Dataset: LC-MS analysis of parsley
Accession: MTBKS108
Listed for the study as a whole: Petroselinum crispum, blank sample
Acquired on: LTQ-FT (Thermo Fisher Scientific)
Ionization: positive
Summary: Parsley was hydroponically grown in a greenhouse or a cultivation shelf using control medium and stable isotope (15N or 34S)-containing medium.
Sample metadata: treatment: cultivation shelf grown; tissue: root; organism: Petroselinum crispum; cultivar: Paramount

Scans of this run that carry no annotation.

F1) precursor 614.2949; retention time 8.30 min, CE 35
416.8863 11
516.7725 11
560.8065 25
568.0273 10
576.0609 15
578.1343 16
586.7835 33
593.3873 54
596.3752 90
597.2722 43
603.6166 100

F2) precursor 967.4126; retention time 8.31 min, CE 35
940.0977 100
941.2812 91
948.0361 16
949.8738 16

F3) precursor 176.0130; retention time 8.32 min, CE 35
130.0614 10
131.0108 4
133.0952 3
135.0113 42
136.9330 3
148.0354 16
152.8441 7
157.9765 100
166.1702 3

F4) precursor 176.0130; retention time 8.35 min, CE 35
129.9860 11
132.0209 2
132.9214 8
133.9981 7
135.0171 64
148.0902 16
153.0505 7
154.9973 6
157.9731 100
159.0629 4
161.0558 2
167.0154 4

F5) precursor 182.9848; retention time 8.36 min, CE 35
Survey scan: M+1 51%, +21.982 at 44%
141.8915 100
147.0128 3
165.0590 6

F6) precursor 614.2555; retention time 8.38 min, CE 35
264.9156 17
487.5867 68
530.1124 15
544.6783 30
569.2845 55
573.9199 10
578.1141 78
584.7211 41
596.3900 75
603.4568 48
605.0671 100

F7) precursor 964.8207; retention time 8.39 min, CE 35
844.7115 64
867.7948 100
880.8043 32
888.8889 29
946.1762 65

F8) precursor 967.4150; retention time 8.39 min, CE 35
418.3458 19
833.4975 34
906.7342 62
920.7737 15
922.2366 100
923.3898 33
936.5503 22
948.3279 83
950.8511 34
954.5782 13

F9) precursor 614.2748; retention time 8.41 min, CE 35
533.2359 41
534.4125 12
542.2897 19
550.1467 27
567.7780 100
571.3517 22
572.6395 27
577.8160 12
578.9431 73
595.9610 67

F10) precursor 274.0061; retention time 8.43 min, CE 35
129.8973 16
177.1767 15
201.0782 11
206.1092 11
217.8715 9
228.2218 31
229.0701 9
232.8827 100
237.1862 8
240.8228 12
244.2319 14
250.8364 8
255.2713 51
256.1374 60

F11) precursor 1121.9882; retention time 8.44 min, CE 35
432.2136 4
678.0902 3
766.3131 2
778.2266 13
779.3292 4
790.0215 10
859.2252 2
876.3276 2
878.1743 25
890.1262 34
891.1958 4
990.2219 100
991.2584 8

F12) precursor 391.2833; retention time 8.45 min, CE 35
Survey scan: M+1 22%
148.9687 100
150.0323 59
166.9832 31
167.9286 7
259.0755 6
261.1358 7
261.9684 6
279.1010 14
279.9035 22
301.3463 6
374.0570 8
375.1054 7
380.8781 10
383.1691 7
